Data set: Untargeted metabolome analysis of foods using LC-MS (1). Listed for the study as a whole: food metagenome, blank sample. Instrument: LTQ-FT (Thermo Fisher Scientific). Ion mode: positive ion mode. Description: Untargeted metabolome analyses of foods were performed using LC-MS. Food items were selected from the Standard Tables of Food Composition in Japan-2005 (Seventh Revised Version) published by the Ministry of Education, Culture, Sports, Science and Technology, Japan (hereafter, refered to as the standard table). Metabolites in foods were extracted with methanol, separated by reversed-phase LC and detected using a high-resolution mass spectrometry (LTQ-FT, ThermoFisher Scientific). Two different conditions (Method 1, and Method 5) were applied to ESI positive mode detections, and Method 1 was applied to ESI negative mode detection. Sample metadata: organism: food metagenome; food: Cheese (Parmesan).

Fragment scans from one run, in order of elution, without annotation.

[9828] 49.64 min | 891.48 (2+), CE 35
852.28: 1000
1133.38: 846
1775.30: 588
363.45: 555
856.50: 499
1231.80: 480
592.16: 450
725.58: 397
763.44: 395
799.44: 378
566.78: 337
847.50: 297
1754.17: 284
757.19: 275
741.14: 259
1307.73: 255
1605.83: 247
707.56: 245
1698.04: 218
1695.30: 213
1058.02: 192
846.63: 190
720.77: 162
1706.17: 162
1033.94: 149
1675.20: 140
686.37: 130
1696.54: 128

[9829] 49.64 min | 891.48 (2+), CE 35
1057.56: 1000
707.51: 515
725.36: 387
1698.64: 106
1256.03: 97
963.90: 83
708.56: 81
1755.48: 77
626.70: 58
817.11: 51
1307.89: 45
851.73: 45
858.68: 45
964.69: 43
1221.21: 43
1042.64: 41
1056.93: 40
662.27: 40
874.51: 38
829.24: 36
1058.55: 35
1018.24: 32
799.35: 32
1769.45: 32
635.39: 29
1289.87: 29
745.14: 28
603.24: 27

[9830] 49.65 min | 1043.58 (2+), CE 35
1991.91: 1000
1986.03: 857
1982.40: 604
1939.44: 453
1929.77: 425
1989.66: 377
1999.44: 341
1949.42: 304
1976.59: 302
1975.28: 288
1964.98: 219
1935.71: 203
1987.36: 201
1993.61: 152
1962.88: 145
1951.31: 145
1984.78: 136
1898.26: 92
1922.80: 90
827.70: 89
1996.14: 86
1966.78: 83
1990.67: 76
1964.12: 68
1956.23: 68
1919.08: 61
1946.76: 57
1954.03: 51

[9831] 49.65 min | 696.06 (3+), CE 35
630.38: 1000
827.44: 968
1259.65: 672
583.36: 475
921.43: 287
580.82: 253
1160.62: 232
1032.61: 173
1990.50: 171
245.13: 143
1948.86: 141
1922.18: 137
1984.68: 119
1989.15: 119
1877.87: 98
682.46: 98
828.56: 97
1260.58: 94
926.58: 88
1992.94: 84
1061.53: 74
857.58: 64
1964.32: 64
865.49: 59
912.80: 52
1955.93: 50
621.35: 48
1920.11: 48

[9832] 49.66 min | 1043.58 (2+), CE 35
1946.12: 1000
1934.77: 847
1923.76: 324
1991.40: 291
1987.23: 229
1940.89: 169
1972.44: 162
1949.50: 161
1966.61: 149
1947.57: 141
1928.24: 125
1978.95: 121
1982.36: 120
1993.54: 113
1979.97: 89
1954.97: 82
1900.40: 81
1956.22: 57
1958.27: 57
1938.37: 55
1902.04: 49
1963.44: 49
1931.91: 48
1998.68: 44
1965.60: 39
1916.56: 37
1997.85: 35
1919.66: 32

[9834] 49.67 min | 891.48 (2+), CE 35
1156.83: 1000
1057.68: 698
1770.07: 643
1714.38: 578
1753.64: 491
1689.69: 490
497.43: 475
588.15: 428
873.70: 428
566.13: 383
707.65: 372
1771.94: 356
608.29: 335
786.22: 277
1763.55: 265
1746.10: 260
1766.72: 256
451.23: 256
789.98: 251
794.38: 221
1116.64: 170
1634.36: 153
1669.86: 141
1762.11: 124
1696.08: 124
1438.43: 88
1782.86: 88
1676.07: 88

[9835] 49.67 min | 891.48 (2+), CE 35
1057.55: 1000
707.49: 617
725.45: 504
1058.48: 155
1774.83: 154
1130.36: 119
808.14: 77
626.34: 76
603.34: 75
761.67: 71
1307.78: 70
1156.63: 69
908.62: 66
879.55: 55
760.45: 55
1042.63: 50
1022.11: 50
1289.78: 47
1023.41: 45
716.28: 45
763.56: 42
591.19: 41
708.68: 40
758.95: 39
416.95: 38
420.16: 38
799.50: 37
1017.20: 36

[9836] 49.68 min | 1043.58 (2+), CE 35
1998.03: 1000
1991.52: 473
1958.61: 352
1937.40: 286
1990.91: 272
1966.47: 206
1975.78: 199
1970.16: 177
1997.32: 173
1992.82: 172
1965.11: 145
1986.47: 90
1973.66: 85
1979.06: 85
1834.73: 85
1935.83: 83
1926.43: 76
1963.35: 65
1941.48: 62
1952.92: 62
1981.93: 57
1994.19: 44
1972.79: 43
1896.90: 42
1959.94: 37
1987.86: 37
1989.10: 35
1934.82: 33

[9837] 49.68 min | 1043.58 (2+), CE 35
1999.08: 1000
1952.02: 741
1975.79: 650
1955.07: 569
1993.46: 518
1953.46: 513
1957.71: 460
1994.55: 392
1954.09: 320
1887.89: 319
1938.89: 307
1959.44: 292
1905.01: 276
1997.97: 211
1941.28: 196
1991.66: 196
1943.88: 187
1995.69: 187
1971.78: 186
1942.44: 173
1983.85: 165
1985.89: 144
1931.50: 143
1888.76: 139
1948.01: 138
1966.44: 137
1852.44: 137
827.48: 136

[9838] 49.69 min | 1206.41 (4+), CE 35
1984.24: 1000
1992.78: 246
1995.13: 191
1926.21: 181
1981.79: 138
1920.33: 118
1952.80: 114
1988.23: 112
1965.96: 110
1967.61: 88
1998.39: 79
1931.99: 76
1989.79: 72
1862.48: 71
1964.60: 63
1977.59: 60
1188.72: 56
1951.31: 52
1954.36: 52
1991.59: 51
1999.98: 50
1962.68: 44
1938.60: 43
1990.66: 43
1925.15: 41
1929.83: 41
1963.30: 39
1178.94: 38

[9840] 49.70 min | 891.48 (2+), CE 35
1057.59: 1000
1443.04: 728
707.48: 594
993.15: 407
873.69: 300
1770.81: 296
725.75: 274
1743.66: 260
863.55: 255
465.77: 198
745.68: 180
337.03: 175
1703.66: 162
696.13: 148
1392.41: 141
862.94: 138
857.51: 127
1070.45: 125
1537.65: 111
1661.88: 101
874.78: 83
326.65: 79
1779.33: 78
729.28: 77
1156.61: 77
1749.50: 76
1733.16: 71
598.50: 69

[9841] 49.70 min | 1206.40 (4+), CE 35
1974.16: 1000
1934.70: 917
1999.43: 899
1955.45: 687
1971.86: 461
1938.56: 458
1947.79: 449
1981.80: 426
1986.77: 363
1991.56: 346
1965.26: 230
1993.35: 213
1995.25: 204
1985.12: 165
1901.00: 126
1949.88: 107
1902.01: 105
1913.05: 97
1993.97: 85
1893.02: 79
1977.76: 78
1916.28: 78
1888.50: 63
1850.56: 61
1760.27: 56
1942.33: 55
1967.39: 48
1905.46: 48

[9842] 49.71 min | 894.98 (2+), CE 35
810.19: 1000
739.00: 827
812.69: 643
1320.74: 289
739.62: 259
730.36: 247
469.34: 214
1476.88: 208
803.87: 182
682.56: 139
1477.84: 123
1052.67: 119
1207.64: 110
582.52: 99
653.94: 95
725.09: 93
1321.87: 90
737.43: 87
731.07: 82
1165.62: 79
1303.63: 72
798.60: 70
877.42: 68
1190.58: 59
790.12: 57
1459.79: 55
804.52: 55
727.44: 51

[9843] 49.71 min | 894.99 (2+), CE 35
738.97: 1000
809.97: 929
812.47: 736
1476.86: 371
730.38: 270
1320.75: 265
469.30: 259
724.97: 179
1303.63: 167
803.94: 166
654.02: 144
1207.64: 141
1052.72: 139
582.48: 137
1165.70: 130
682.47: 116
737.51: 90
877.30: 85
1190.56: 75
727.44: 74
790.03: 68
801.58: 65
963.17: 63
1264.71: 62
798.56: 52
810.85: 49
872.03: 48
1122.73: 47

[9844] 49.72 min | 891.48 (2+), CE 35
1057.62: 1000
725.41: 718
1058.56: 675
707.44: 462
726.44: 204
708.51: 200
1157.55: 76
1156.56: 62
816.98: 58
626.50: 53
608.55: 48
817.60: 47
1307.72: 43
1308.74: 38
808.52: 38
475.23: 28
807.83: 23
1255.63: 21

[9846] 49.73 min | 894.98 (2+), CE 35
738.96: 1000
810.01: 794
812.48: 750
1476.85: 344
1320.73: 296
730.41: 266
469.35: 235
1052.72: 159
1165.85: 142
725.15: 129
803.96: 123
653.98: 112
1207.51: 110
582.59: 109
798.55: 98
1303.79: 91
1303.08: 87
877.38: 85
624.31: 83
737.50: 75
682.51: 60
1190.71: 58
938.68: 51
756.04: 50
721.71: 49
851.61: 45
739.61: 44
1264.81: 44

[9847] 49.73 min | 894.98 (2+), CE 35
739.10: 1000
810.20: 695
812.72: 658
730.56: 309
1476.90: 213
1320.72: 176
469.35: 174
654.18: 153
803.96: 139
582.44: 106
1052.66: 103
1477.96: 95
725.28: 89
737.35: 87
798.82: 84
1207.55: 83
1303.63: 80
877.41: 75
1165.77: 75
1321.73: 72
790.22: 70
804.68: 70
682.63: 68
755.97: 66
1304.79: 55
1190.57: 54
1208.57: 49
801.27: 47

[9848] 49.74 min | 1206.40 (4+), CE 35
1980.58: 1000
1983.78: 524
1973.53: 350
1935.24: 335
1942.91: 295
1931.13: 291
1989.04: 240
1962.23: 213
1992.34: 210
1998.83: 210
1897.06: 183
1997.52: 182
1987.81: 168
1915.20: 124
1955.64: 124
1961.16: 117
1977.57: 116
1996.82: 113
1939.93: 110
1995.90: 109
1928.47: 103
1990.45: 101
1893.32: 97
1970.22: 88
1898.67: 84
1945.63: 76
1919.67: 75
1907.50: 72

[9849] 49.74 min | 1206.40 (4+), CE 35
1921.34: 1000
1951.85: 981
1988.78: 924
1983.10: 751
1998.19: 656
1969.66: 542
1967.77: 537
1966.02: 484
1979.11: 462
1987.75: 404
1992.13: 329
1958.11: 323
1956.26: 315
1973.23: 306
1891.22: 266
1952.59: 264
1914.31: 231
1949.11: 170
1993.10: 163
1960.07: 160
1991.40: 158
1926.83: 153
1989.91: 152
1978.21: 148
1345.42: 139
1866.71: 135
1841.35: 126
1953.73: 122

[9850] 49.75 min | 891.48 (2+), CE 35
1058.57: 1000
1057.62: 850
725.41: 705
707.43: 457
726.43: 378
708.51: 288
817.42: 179
1157.58: 85
1308.06: 70
808.51: 69
626.34: 50
1290.83: 44
1452.70: 37
690.51: 37
608.75: 34
1256.63: 33
1156.49: 30
627.56: 28
1308.86: 28
909.50: 26
1179.61: 24
1289.76: 23
679.33: 21
849.28: 21
475.28: 21
709.61: 20

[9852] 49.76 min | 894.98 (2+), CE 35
809.98: 1000
738.95: 987
812.53: 768
1320.61: 404
730.38: 357
1476.88: 337
469.46: 301
1303.60: 202
725.08: 193
803.80: 192
1052.67: 171
582.55: 162
653.92: 157
1207.59: 137
798.53: 131
1165.76: 127
737.56: 109
1190.72: 97
727.45: 95
877.38: 84
756.08: 78
1264.74: 73
624.41: 72
682.58: 67
1459.73: 65
938.67: 60
980.53: 60
872.00: 58

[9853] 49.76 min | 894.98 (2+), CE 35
739.16: 1000
810.23: 857
812.70: 731
1476.87: 237
469.37: 203
725.25: 176
730.36: 175
1320.73: 167
803.90: 151
1303.75: 122
1477.93: 109
654.03: 99
1052.68: 96
682.43: 78
582.55: 76
1207.54: 76
798.72: 70
737.35: 66
1321.74: 65
756.16: 57
1165.71: 54
1190.70: 52
683.14: 50
731.11: 50
804.65: 48
963.44: 46
1053.65: 45
980.56: 40

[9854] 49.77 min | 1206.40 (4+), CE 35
1951.04: 1000
1979.22: 555
1987.67: 422
1903.34: 336
1935.34: 323
1990.57: 299
1962.94: 240
1981.94: 226
1999.51: 206
1908.75: 197
1887.66: 196
1982.91: 171
1947.67: 152
1991.71: 128
1992.35: 115
1976.67: 99
1932.00: 88
1939.84: 84
1914.77: 83
1974.87: 81
1881.22: 79
1986.40: 73
1926.79: 73
1845.74: 70
1965.71: 69
1170.99: 65
1884.55: 59
1242.40: 56

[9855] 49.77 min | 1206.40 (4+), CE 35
1969.86: 1000
1941.03: 590
1999.65: 484
1983.49: 348
1903.00: 244
1954.48: 234
1985.33: 210
1904.76: 185
1994.32: 178
1925.25: 172
1889.37: 159
1988.67: 153
1965.68: 149
1975.27: 144
1977.60: 139
1958.90: 133
1922.53: 130
1978.63: 112
1944.41: 99
1910.43: 94
1937.47: 90
1956.46: 88
1974.57: 77
1945.15: 75
1998.10: 73
1238.45: 73
1993.07: 72
1947.71: 69

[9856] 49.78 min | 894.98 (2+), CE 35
739.15: 1000
810.69: 477
813.20: 406
809.94: 329
812.48: 318
1476.88: 192
730.39: 172
1320.67: 163
804.27: 159
469.39: 159
654.31: 115
1477.92: 114
1321.73: 113
731.00: 100
582.52: 87
1303.59: 87
1207.60: 84
740.21: 70
682.45: 69
737.43: 68
1165.63: 64
1052.66: 60
1304.55: 57
1190.56: 56
877.37: 52
798.52: 52
724.99: 52
725.64: 49

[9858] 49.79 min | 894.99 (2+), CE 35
739.16: 1000
810.24: 635
812.76: 626
469.49: 186
730.41: 186
1476.80: 185
654.27: 155
1320.64: 152
803.95: 151
1477.86: 130
725.31: 122
740.10: 111
731.24: 104
1321.73: 101
811.24: 90
813.58: 88
582.40: 87
1303.62: 76
737.38: 69
1052.67: 68
804.58: 66
1304.60: 62
877.34: 62
1165.77: 54
1207.68: 45
727.74: 43
980.43: 43
470.48: 43

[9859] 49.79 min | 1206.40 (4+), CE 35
1994.42: 1000
1930.85: 991
1971.25: 981
1979.64: 736
1981.54: 681
1986.28: 615
1976.52: 600
1893.29: 545
1957.30: 510
1972.26: 442
1988.24: 442
1955.09: 366
1927.82: 364
1986.98: 353
1870.06: 350
1950.03: 301
1944.50: 299
1983.47: 284
1996.48: 266
1982.31: 257
1918.22: 227
1989.91: 216
1995.31: 216
1945.11: 210
1963.58: 204
1969.83: 193
1974.56: 189
1911.28: 163

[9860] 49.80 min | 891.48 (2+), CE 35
1057.67: 1000
1058.60: 747
725.44: 410
707.49: 378
708.59: 312
726.46: 300
817.47: 104
1174.29: 79
808.37: 69
1157.39: 65
1180.85: 59
1308.84: 51
709.46: 51
909.54: 46
475.24: 40
874.34: 37
713.61: 34
759.52: 29
1158.04: 25
1184.15: 24
810.51: 23
798.36: 23
1307.52: 22
397.08: 21

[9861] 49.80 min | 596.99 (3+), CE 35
583.45: 1000
526.86: 886
737.41: 764
624.36: 559
738.94: 451
582.31: 341
812.63: 244
810.04: 217
469.41: 159
540.31: 155
519.43: 121
697.45: 114
534.66: 82
518.23: 67
660.84: 61
584.59: 55
632.98: 48
730.50: 45
574.97: 40
313.24: 38
654.17: 38
525.40: 36
727.51: 35
575.68: 32
803.86: 32
527.80: 32
652.54: 29
887.72: 26

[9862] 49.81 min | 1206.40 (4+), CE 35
1957.66: 1000
1936.01: 867
1935.31: 802
1980.01: 487
1908.92: 448
1990.57: 444
1978.50: 435
1998.88: 379
1959.41: 300
1986.99: 232
1988.63: 211
1964.10: 205
1953.53: 188
1973.94: 159
1932.48: 147
1942.14: 142
1950.26: 134
1968.77: 133
1983.06: 123
1755.43: 123
1925.25: 118
1965.09: 115
1991.26: 114
1956.58: 109
1919.02: 103
1946.52: 103
1948.74: 98
1989.24: 95

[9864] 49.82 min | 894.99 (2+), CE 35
739.25: 1000
810.27: 656
812.74: 641
730.39: 198
469.36: 195
1476.85: 180
803.95: 151
1320.65: 148
731.12: 129
1321.67: 116
654.09: 113
1477.88: 113
877.70: 103
798.80: 86
725.79: 82
740.12: 81
1303.69: 76
1052.63: 73
582.55: 70
1207.66: 69
682.66: 62
811.12: 59
804.65: 58
1304.55: 55
813.53: 53
1190.67: 48
737.45: 47
756.19: 47

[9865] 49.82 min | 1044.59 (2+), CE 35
1974.87: 1000
1963.22: 850
1979.59: 699
1997.76: 433
1891.86: 357
1984.44: 210
1985.38: 178
1901.41: 171
1903.44: 166
1957.69: 155
1993.56: 134
1956.11: 133
1959.90: 125
1922.26: 112
1884.73: 108
1977.09: 100
1789.60: 96
1973.04: 96
1971.44: 92
1852.39: 88
1753.39: 88
1908.42: 86
1995.97: 80
1983.65: 72
1978.89: 71
1026.63: 71
1976.36: 65
1937.77: 58

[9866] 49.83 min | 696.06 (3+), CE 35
630.39: 1000
827.48: 919
1259.70: 606
583.39: 473
580.79: 237
921.54: 211
1982.33: 182
1160.62: 173
1991.15: 148
1032.64: 133
245.19: 126
1996.69: 106
1955.66: 97
682.47: 92
926.49: 79
857.49: 76
865.58: 75
1956.28: 62
828.60: 61
1878.45: 57
621.45: 56
912.49: 53
1061.63: 53
1949.92: 47
1880.80: 45
930.04: 43
1260.64: 41
1614.88: 38

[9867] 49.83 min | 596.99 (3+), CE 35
583.42: 1000
526.83: 735
737.38: 608
624.42: 556
738.94: 307
582.27: 292
812.52: 232
534.56: 162
809.95: 150
697.49: 87
313.20: 85
519.50: 83
633.04: 63
469.38: 62
540.36: 57
654.03: 55
695.41: 49
730.28: 48
567.39: 44
574.91: 44
660.82: 44
792.42: 39
652.19: 39
527.57: 37
649.07: 37
727.62: 32
518.30: 32
709.63: 32

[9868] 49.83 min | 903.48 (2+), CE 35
1246.74: 1000
1317.74: 780
560.34: 365
1318.81: 360
1247.83: 357
1561.94: 231
489.34: 186
1147.77: 107
1563.01: 93
781.66: 69
1000.77: 61
561.39: 60
853.61: 49
659.35: 39
1148.78: 36
392.24: 34
490.28: 33
806.38: 26
1109.70: 25

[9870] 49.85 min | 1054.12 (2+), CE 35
995.82: 1000
1460.94: 515
1151.80: 482
939.02: 417
939.65: 347
1666.96: 290
956.50: 280
1462.06: 246
941.23: 239
1938.65: 235
898.68: 214
1094.72: 196
1365.82: 181
1152.74: 166
1667.95: 162
1013.54: 153
1264.82: 149
1209.65: 148
1997.28: 139
1966.16: 133
647.41: 99
742.43: 98
843.43: 94
1265.92: 86
882.75: 85
1940.43: 74
1589.98: 72
834.11: 65

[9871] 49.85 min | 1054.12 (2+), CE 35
1985.14: 1000
1991.92: 979
995.53: 656
1969.79: 493
1999.25: 485
1151.89: 440
1460.84: 432
939.02: 405
1939.80: 401
1905.84: 388
1094.82: 355
1977.61: 307
956.52: 302
1667.00: 265
1959.16: 260
1972.30: 221
1365.79: 204
1984.08: 188
1264.96: 184
940.85: 169
1999.95: 167
898.74: 166
1013.46: 158
1989.64: 156
1905.02: 140
1880.21: 130
1916.73: 128
1209.77: 121

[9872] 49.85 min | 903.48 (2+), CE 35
1246.78: 1000
1317.81: 870
1318.87: 417
1247.86: 404
560.29: 383
1561.90: 217
489.29: 192
1147.73: 144
1562.93: 115
781.61: 92
561.41: 70
1000.63: 58
392.31: 49
659.31: 48
490.37: 40
1148.80: 38
806.31: 37
853.47: 33
1109.76: 33
707.83: 26
767.48: 24

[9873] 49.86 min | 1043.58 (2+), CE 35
1982.45: 1000
1957.75: 134
1969.34: 123
1925.08: 108
1897.42: 107
1827.51: 101
1967.59: 92
1970.35: 92
1935.70: 90
1960.62: 76
1976.80: 73
1956.68: 71
1937.35: 70
1865.78: 66
1988.06: 60
1989.02: 57
1975.72: 53
1926.65: 51
1863.34: 51
1991.14: 49
1993.76: 47
1990.12: 47
1895.25: 45
1966.40: 42
1945.55: 41
1880.57: 39
1998.97: 38
1994.78: 36

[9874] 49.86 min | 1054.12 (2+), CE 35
995.92: 1000
939.38: 810
1151.79: 406
1462.03: 359
1152.81: 333
956.49: 301
1460.95: 297
1668.00: 225
996.67: 221
941.72: 199
898.66: 197
1666.91: 196
1094.75: 179
940.18: 177
941.10: 165
1264.77: 153
957.57: 149
1366.82: 143
1013.49: 141
1365.87: 135
1095.79: 128
1265.89: 127
647.32: 100
1972.25: 98
1209.64: 97
899.80: 93
882.83: 90
1998.82: 89

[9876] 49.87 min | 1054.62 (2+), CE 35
995.84: 1000
939.27: 731
1151.79: 562
1460.95: 475
956.50: 361
1667.04: 273
941.30: 269
1094.82: 245
1461.93: 220
1152.90: 211
898.73: 211
1975.55: 210
1209.67: 207
1013.51: 203
1264.85: 178
1365.81: 159
1668.09: 156
843.49: 110
742.42: 105
1977.22: 101
1095.86: 97
647.30: 90
1265.92: 87
1970.75: 83
1590.13: 79
899.72: 75
931.28: 67
957.64: 64

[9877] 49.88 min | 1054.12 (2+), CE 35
995.60: 1000
1460.97: 782
939.04: 749
1151.83: 724
1667.11: 439
956.50: 424
1942.21: 346
1094.78: 311
1365.85: 270
898.73: 260
1264.95: 260
1985.35: 222
1013.65: 198
941.15: 164
843.48: 162
1969.72: 161
1970.40: 134
1952.40: 130
1930.77: 119
1590.00: 118
742.49: 111
1209.60: 111
859.56: 110
441.40: 100
647.33: 99
930.14: 85
1946.22: 84
1993.63: 84

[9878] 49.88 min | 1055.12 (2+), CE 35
995.93: 1000
939.69: 697
1462.05: 442
1151.77: 432
1461.02: 349
1152.80: 342
1667.99: 305
956.55: 288
996.67: 275
939.05: 257
941.45: 250
1365.83: 205
1996.90: 200
898.63: 175
1666.96: 170
1094.76: 169
1095.71: 159
1366.84: 159
957.57: 151
1013.53: 146
1264.86: 146
1463.02: 128
1265.95: 124
647.33: 121
742.41: 120
1014.50: 118
1209.67: 108
1210.65: 102

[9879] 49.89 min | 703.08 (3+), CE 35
664.21: 1000
939.21: 1000
995.60: 411
834.13: 203
996.24: 150
626.39: 110
1985.86: 102
1975.38: 68
1993.70: 61
1939.15: 61
654.79: 55
1937.98: 50
588.73: 38
1982.67: 37
1944.71: 36
1998.07: 35
441.30: 34
1999.16: 33
683.47: 31
665.73: 28
1980.23: 27
1972.75: 27
940.80: 26
1984.34: 26
617.27: 25
576.51: 24
1912.43: 22
882.57: 22

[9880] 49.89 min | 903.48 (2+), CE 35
1246.78: 1000
1317.74: 810
560.28: 351
1318.79: 348
1247.76: 318
1561.90: 183
489.24: 182
1147.66: 138
1562.99: 131
781.65: 99
561.24: 64
659.44: 55
1148.63: 53
1000.53: 52
392.23: 42
806.47: 41
490.28: 33
853.76: 32
1797.18: 31
708.34: 28
1109.59: 26
1223.00: 22
953.49: 20

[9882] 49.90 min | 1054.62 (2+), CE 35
995.83: 1000
939.26: 799
1151.80: 600
1460.95: 544
956.47: 355
1666.99: 288
1094.81: 277
1462.07: 269
1979.51: 256
1152.82: 235
1365.81: 211
1973.21: 205
941.33: 203
1667.97: 203
898.63: 192
1013.57: 191
1264.98: 170
1209.64: 160
957.56: 124
647.27: 117
1959.51: 109
987.15: 107
843.50: 103
1095.80: 93
1988.64: 92
742.44: 89
1999.26: 87
1014.63: 85

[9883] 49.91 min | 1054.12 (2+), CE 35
995.60: 1000
1460.94: 700
1151.85: 636
939.05: 629
956.60: 401
1667.02: 350
1094.73: 341
1978.55: 307
1013.54: 305
898.70: 288
1365.88: 281
1264.88: 226
941.08: 195
1209.66: 193
1966.95: 189
1994.72: 162
1982.14: 156
843.50: 152
1908.98: 137
1933.91: 133
1965.86: 127
1590.14: 122
647.33: 110
1988.88: 103
986.92: 100
742.44: 98
1942.71: 91
1875.17: 85

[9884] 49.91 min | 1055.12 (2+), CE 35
939.41: 1000
996.25: 909
1151.75: 514
1462.00: 404
956.51: 387
1460.91: 345
995.54: 329
1152.80: 307
1668.05: 307
941.38: 230
1666.96: 223
940.15: 209
1094.76: 206
1952.66: 178
957.59: 172
1013.50: 167
1095.75: 166
1365.96: 164
898.67: 162
1209.56: 144
1014.56: 130
1264.83: 124
1977.42: 110
843.40: 109
1366.88: 102
1265.84: 102
899.68: 101
742.49: 95

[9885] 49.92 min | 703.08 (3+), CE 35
664.12: 1000
939.25: 992
995.76: 601
834.11: 180
1947.48: 170
1977.12: 150
1992.23: 112
1971.26: 92
1886.09: 92
1922.67: 88
1976.01: 73
1914.29: 71
626.44: 69
1972.95: 68
1997.77: 67
1969.91: 63
1936.94: 49
588.78: 49
1803.67: 44
1985.01: 44
1893.25: 40
1989.99: 40
654.90: 38
1980.16: 38
665.55: 36
940.97: 35
683.60: 35
1965.30: 34

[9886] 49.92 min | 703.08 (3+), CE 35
664.02: 1000
939.06: 956
995.59: 661
834.02: 245
1931.56: 190
626.41: 128
1984.64: 106
1996.49: 105
1979.96: 97
1988.40: 94
1964.04: 88
1922.70: 69
1986.48: 69
1934.66: 68
1904.50: 63
1982.96: 60
683.50: 54
665.18: 50
654.64: 44
1994.24: 42
1960.27: 41
1999.48: 41
588.61: 37
1925.50: 37
1962.93: 37
666.24: 36
939.98: 36
882.58: 31

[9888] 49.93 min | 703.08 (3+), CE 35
939.25: 1000
664.12: 915
995.72: 566
834.04: 184
1994.38: 126
626.48: 113
1968.54: 90
1934.78: 88
1975.80: 71
1978.76: 63
664.88: 53
1919.53: 53
588.87: 40
1887.08: 38
665.70: 38
1991.73: 35
1911.64: 35
683.40: 35
654.85: 32
1973.77: 31
834.68: 28
576.45: 25
1829.52: 23
547.88: 23
1983.04: 22
1970.51: 21
940.53: 21
1997.85: 20
